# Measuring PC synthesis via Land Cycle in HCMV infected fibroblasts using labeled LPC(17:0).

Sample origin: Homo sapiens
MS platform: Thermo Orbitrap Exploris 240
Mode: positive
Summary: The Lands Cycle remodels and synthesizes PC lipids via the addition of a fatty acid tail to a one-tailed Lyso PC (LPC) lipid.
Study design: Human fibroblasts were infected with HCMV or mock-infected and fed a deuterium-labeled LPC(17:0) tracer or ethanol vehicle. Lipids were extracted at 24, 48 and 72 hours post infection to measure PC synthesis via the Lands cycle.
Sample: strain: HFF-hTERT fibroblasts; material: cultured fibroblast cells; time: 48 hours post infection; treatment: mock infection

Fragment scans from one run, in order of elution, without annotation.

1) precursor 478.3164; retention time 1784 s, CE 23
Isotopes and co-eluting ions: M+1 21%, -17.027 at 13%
- 462.4086 (100)
- 59.9650 (99)
- 474.0510 (97)
- 191.2305 (82)
- 171.8038 (75)
- 102.0506 (71)
- 61.0592 (71)

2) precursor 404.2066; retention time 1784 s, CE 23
- 228.9660 (100)
- 126.8395 (21)
- 180.1191 (18)
- 148.0573 (17)
- 378.9761 (17)
- 380.9277 (16)

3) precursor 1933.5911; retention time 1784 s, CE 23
- 1694.4484 (100)
- 541.5038 (94)
- 183.2719 (90)
- 208.7187 (89)
- 1373.9182 (88)
- 528.7258 (87)
- 1197.4211 (84)
- 400.1624 (84)
- 1798.2242 (83)
- 781.4597 (81)
- 204.2751 (79)

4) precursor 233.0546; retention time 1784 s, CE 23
- 233.0541 (100)
- 96.9761 (17)
- 118.1239 (15)
- 67.9124 (14)

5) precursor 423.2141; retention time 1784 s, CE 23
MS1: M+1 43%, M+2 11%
- 423.2137 (100)
- 228.9713 (7)
- 121.0479 (6)
- 372.3775 (6)
- 81.0814 (5)
- 205.9633 (5)

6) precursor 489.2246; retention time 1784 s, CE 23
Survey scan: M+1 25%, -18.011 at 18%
- 489.2259 (100)
- 418.9945 (7)
- 202.0894 (7)
- 464.1055 (6)
- 228.9621 (5)
- 54.0096 (5)
- 148.1612 (5)
- 233.2288 (5)
- 226.7791 (5)
- 157.1846 (5)
- 164.8138 (4)

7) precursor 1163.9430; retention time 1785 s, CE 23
- 171.0263 (100)
- 260.2322 (91)
- 1116.3564 (91)
- 847.6993 (87)
- 227.7360 (81)
- 173.9755 (76)

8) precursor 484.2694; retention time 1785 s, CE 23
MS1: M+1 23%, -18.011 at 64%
- 484.2742 (100)
- 228.9666 (37)
- 130.8285 (33)
- 225.1704 (28)

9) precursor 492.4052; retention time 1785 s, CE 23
- 55.9187 (100)
- 361.1862 (91)
- 100.9907 (89)
- 481.7078 (89)
- 202.2385 (88)
- 120.9872 (87)
- 228.9683 (79)

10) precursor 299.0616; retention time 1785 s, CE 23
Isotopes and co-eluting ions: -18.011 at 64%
- 206.3790 (100)
- 295.4460 (99)

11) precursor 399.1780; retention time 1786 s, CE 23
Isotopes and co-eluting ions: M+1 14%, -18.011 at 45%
- 399.1774 (100)
- 201.8680 (2)
- 124.8660 (2)
- 334.3774 (2)
- 219.1203 (2)
- 194.8072 (2)
- 74.9053 (2)

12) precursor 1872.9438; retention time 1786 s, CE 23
- 734.3407 (100)
- 520.1180 (76)
- 835.0361 (73)
- 283.2367 (72)
- 424.7718 (70)
- 172.9890 (69)
- 438.8391 (69)

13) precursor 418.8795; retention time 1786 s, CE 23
- 202.0895 (100)
- 92.1076 (49)
- 253.3049 (45)
- 220.0153 (44)
- 250.7200 (42)
- 242.2153 (40)

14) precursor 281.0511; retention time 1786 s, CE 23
- 281.0522 (100)
- 140.8532 (31)
- 107.1290 (30)
- 99.1384 (30)
- 105.9487 (29)

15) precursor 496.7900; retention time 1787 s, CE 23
- 228.9651 (100)
- 80.0266 (98)
- 244.1547 (79)
- 200.0748 (75)

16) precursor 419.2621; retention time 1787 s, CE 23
- 228.9586 (100)
- 228.9739 (86)
- 61.8982 (44)
- 376.7401 (42)
- 254.1009 (41)
- 77.1053 (40)
- 121.0471 (36)

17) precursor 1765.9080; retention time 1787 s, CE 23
- 194.2257 (100)
- 1591.5822 (89)
- 371.3134 (88)
- 216.7692 (85)
- 355.2183 (84)
- 188.9174 (82)
- 223.9646 (81)
- 552.3534 (76)
- 472.9196 (75)
- 251.4197 (75)
- 242.6478 (72)

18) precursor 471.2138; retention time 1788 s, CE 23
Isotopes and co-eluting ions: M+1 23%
- 471.2140 (100)
- 163.8113 (16)
- 261.0375 (15)
- 374.4632 (14)
- 262.1431 (14)
- 80.0997 (13)
- 468.9487 (13)
- 429.7445 (13)
- 92.9996 (13)
- 142.1589 (13)
- 134.0638 (12)

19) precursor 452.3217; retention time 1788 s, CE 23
- 202.0776 (100)
- 450.2856 (26)
- 139.1285 (25)
- 238.2592 (25)
- 87.0940 (25)
- 378.6815 (23)
- 76.8902 (20)
- 169.1267 (19)

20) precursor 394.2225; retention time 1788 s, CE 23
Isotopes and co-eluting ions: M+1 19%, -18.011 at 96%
- 202.0775 (100)
- 112.0066 (23)
- 95.0338 (20)
- 95.9571 (19)

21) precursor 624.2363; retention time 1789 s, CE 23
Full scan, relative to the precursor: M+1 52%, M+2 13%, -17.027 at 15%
- 202.0778 (100)
- 104.0613 (25)
- 363.6934 (24)
- 210.1212 (22)
- 398.0803 (21)
- 351.2832 (21)
- 382.8261 (20)

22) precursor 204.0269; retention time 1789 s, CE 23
- 204.0272 (100)
- 202.0782 (46)
- 77.0431 (12)
- 54.0498 (11)
- 94.8609 (10)

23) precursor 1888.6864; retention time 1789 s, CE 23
- 202.0778 (100)
- 219.1918 (19)
- 1327.5999 (19)
- 337.5522 (19)
- 153.7363 (18)
- 330.0890 (17)
- 1359.5605 (16)
- 283.7814 (16)
- 202.6450 (16)
- 408.2965 (16)
- 252.6282 (16)
- 390.3961 (16)
- 459.8657 (15)
- 177.1753 (15)
- 631.3423 (15)
- 275.2317 (15)
- 355.6193 (15)
- 429.7457 (15)

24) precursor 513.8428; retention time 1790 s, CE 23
- 202.0782 (100)
- 462.0099 (20)
- 63.9220 (20)
- 506.7420 (18)
- 103.9898 (18)

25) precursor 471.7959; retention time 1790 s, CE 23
- 202.0776 (100)
- 191.7859 (29)
- 170.1360 (23)
- 106.9599 (23)
- 54.9968 (22)
- 207.1248 (21)
- 240.8391 (21)

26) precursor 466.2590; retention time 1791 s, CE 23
- 228.9624 (100)
- 74.7190 (90)
- 86.6501 (87)
- 154.5862 (86)
- 248.5014 (85)
- 145.5478 (83)
- 279.2444 (81)
- 347.6631 (77)
- 368.6284 (77)
- 53.8469 (76)

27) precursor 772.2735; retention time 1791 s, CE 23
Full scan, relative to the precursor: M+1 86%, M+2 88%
- 512.4991 (100)
- 556.1561 (100)
- 599.4626 (91)
- 624.3636 (90)
- 129.8750 (78)
- 138.0508 (75)
- 461.3422 (74)
- 142.1092 (69)

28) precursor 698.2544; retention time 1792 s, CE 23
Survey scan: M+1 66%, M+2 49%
- 165.8299 (100)
- 393.4400 (99)
- 360.2213 (95)
- 80.9482 (92)
- 140.1577 (92)
- 308.2504 (86)
- 510.7056 (81)
- 103.0194 (80)
- 153.0752 (78)

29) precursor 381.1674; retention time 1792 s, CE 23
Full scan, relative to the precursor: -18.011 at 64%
- 381.1670 (100)
- 257.2874 (6)
- 88.9780 (6)
- 62.9552 (5)

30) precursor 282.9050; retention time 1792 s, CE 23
- 83.9248 (100)
- 71.3498 (98)
- 180.6005 (91)
- 98.8917 (90)
- 119.8202 (86)
- 114.2335 (86)
- 132.3442 (77)

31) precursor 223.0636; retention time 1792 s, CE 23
- 223.0633 (100)
- 115.9260 (20)
- 163.9536 (19)
- 88.0048 (17)
- 176.8135 (17)
- 198.9095 (17)
- 54.0104 (17)

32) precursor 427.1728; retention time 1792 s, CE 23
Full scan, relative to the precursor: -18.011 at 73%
- 427.1726 (100)
- 228.9675 (27)
- 213.8310 (25)
- 352.2149 (25)
- 302.8914 (21)

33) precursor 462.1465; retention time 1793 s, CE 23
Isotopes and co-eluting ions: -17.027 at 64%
- 217.9637 (100)
- 111.0124 (92)
- 315.1201 (92)
- 304.0630 (86)
- 165.1423 (86)
- 114.0324 (82)
- 77.9529 (77)

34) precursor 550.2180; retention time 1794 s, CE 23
- 228.9660 (100)
- 452.8747 (25)
- 66.9117 (23)
- 100.0270 (22)
- 429.3286 (21)
- 73.8983 (19)

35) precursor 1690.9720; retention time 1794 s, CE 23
- 202.0892 (100)
- 694.8418 (73)
- 1568.9392 (67)
- 1292.3585 (65)
- 287.5947 (57)
- 947.4369 (57)
- 733.7156 (56)
- 596.8004 (53)
- 335.5918 (52)
- 624.0067 (51)

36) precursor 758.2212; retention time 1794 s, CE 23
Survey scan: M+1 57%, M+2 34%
- 299.0618 (100)
- 429.0887 (47)
- 503.1080 (46)
- 415.0361 (42)
- 355.0698 (40)
- 359.0277 (31)
- 281.0507 (24)
- 221.0851 (14)
- 167.0557 (10)
- 341.0186 (9)
- 239.0948 (9)
- 295.1041 (8)
- 202.0893 (8)
- 149.0451 (7)
- 225.0439 (6)
- 228.9631 (6)
- 107.9670 (5)
- 720.6489 (5)

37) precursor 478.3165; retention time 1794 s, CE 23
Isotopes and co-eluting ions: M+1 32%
- 135.0763 (100)
- 169.8930 (97)
- 386.9202 (97)
- 460.9915 (96)
- 332.7342 (93)
- 249.3060 (92)
- 105.0438 (92)
- 357.6580 (92)

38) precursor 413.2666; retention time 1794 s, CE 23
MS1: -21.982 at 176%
- 413.2654 (100)
- 374.7329 (13)
- 84.0587 (12)
- 100.1142 (9)
- 108.0388 (9)

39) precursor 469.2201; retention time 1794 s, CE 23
- 469.2190 (100)
- 90.9612 (24)
- 162.1699 (23)
- 147.1817 (20)
- 211.2131 (20)

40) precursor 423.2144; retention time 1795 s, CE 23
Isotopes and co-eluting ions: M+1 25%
- 423.2139 (100)
- 202.0895 (11)
- 92.1186 (7)
- 174.0169 (7)
- 338.0799 (6)
- 257.1122 (6)
- 54.9632 (6)
- 60.0718 (5)

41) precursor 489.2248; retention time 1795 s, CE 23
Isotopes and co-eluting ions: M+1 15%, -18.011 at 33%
- 489.2254 (100)
- 418.9962 (5)
- 425.1472 (5)
- 359.3583 (5)
- 113.9199 (5)

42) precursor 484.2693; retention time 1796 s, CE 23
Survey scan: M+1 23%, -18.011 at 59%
- 484.2762 (100)
- 228.9673 (40)
- 367.9372 (37)
- 418.2008 (33)
- 94.0716 (32)
- 66.0165 (32)
- 174.9092 (31)
- 60.9577 (30)
- 68.9341 (30)
- 84.9771 (29)
- 159.1526 (26)

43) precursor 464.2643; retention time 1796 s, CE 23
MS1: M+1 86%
- 269.3127 (100)
- 203.1251 (89)
- 96.0936 (89)
- 135.0921 (89)
- 272.8812 (89)
- 70.0635 (88)
- 122.8785 (88)

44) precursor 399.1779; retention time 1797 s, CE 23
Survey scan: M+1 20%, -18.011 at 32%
- 399.1776 (100)
- 160.8962 (3)
- 140.9937 (2)
- 354.3437 (2)
- 269.1259 (2)
- 332.7203 (2)

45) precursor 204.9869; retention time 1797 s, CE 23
- 204.9869 (100)
- 88.9781 (21)
- 96.9478 (10)

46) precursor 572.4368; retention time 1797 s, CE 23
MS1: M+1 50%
- 190.2392 (100)
- 196.8343 (99)
- 220.1190 (96)
- 250.9277 (91)
- 281.7746 (89)

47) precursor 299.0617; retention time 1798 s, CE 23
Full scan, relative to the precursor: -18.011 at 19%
- 225.1272 (100)
- 125.1422 (60)
- 280.1883 (53)
- 253.0341 (49)

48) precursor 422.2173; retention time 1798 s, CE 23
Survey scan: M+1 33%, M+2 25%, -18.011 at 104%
- 50.0666 (100)
- 94.0774 (90)
- 256.2988 (88)
- 177.9179 (84)
- 115.1423 (83)
- 93.0076 (79)
- 66.8942 (79)

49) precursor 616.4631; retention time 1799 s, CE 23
- 111.0031 (100)
- 467.5495 (96)
- 103.1369 (91)
- 275.3068 (85)
- 423.9798 (80)
- 124.8824 (78)

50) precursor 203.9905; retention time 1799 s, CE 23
- 203.9905 (100)
- 86.9434 (16)

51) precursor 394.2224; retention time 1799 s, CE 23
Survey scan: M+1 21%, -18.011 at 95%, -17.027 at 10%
- 111.3189 (100)
- 175.3994 (99)
- 115.7758 (94)
- 52.4896 (93)
- 94.8155 (91)
- 159.2589 (91)
- 107.0441 (89)
- 99.8934 (89)
- 258.6727 (86)
- 140.7972 (84)

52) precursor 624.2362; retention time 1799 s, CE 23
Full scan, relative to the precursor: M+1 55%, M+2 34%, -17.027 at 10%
- 594.5980 (100)
- 228.9707 (92)
- 294.9054 (75)
- 360.2133 (72)
- 100.0460 (72)
- 215.9609 (72)
- 358.0687 (70)
- 314.9125 (66)
- 82.9676 (66)
- 459.7113 (66)
- 409.0203 (64)
- 152.9083 (61)
- 294.2210 (61)

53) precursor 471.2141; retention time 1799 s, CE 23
- 471.2138 (100)
- 228.9681 (22)
- 304.9118 (19)
- 372.8162 (19)
- 93.1025 (18)
- 138.0914 (18)
- 111.9282 (18)
- 66.0931 (18)
- 300.0129 (18)
- 182.1746 (16)

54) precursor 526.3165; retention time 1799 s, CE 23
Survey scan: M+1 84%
- 490.9278 (100)
- 167.7564 (93)
- 302.2539 (88)
- 161.1174 (82)
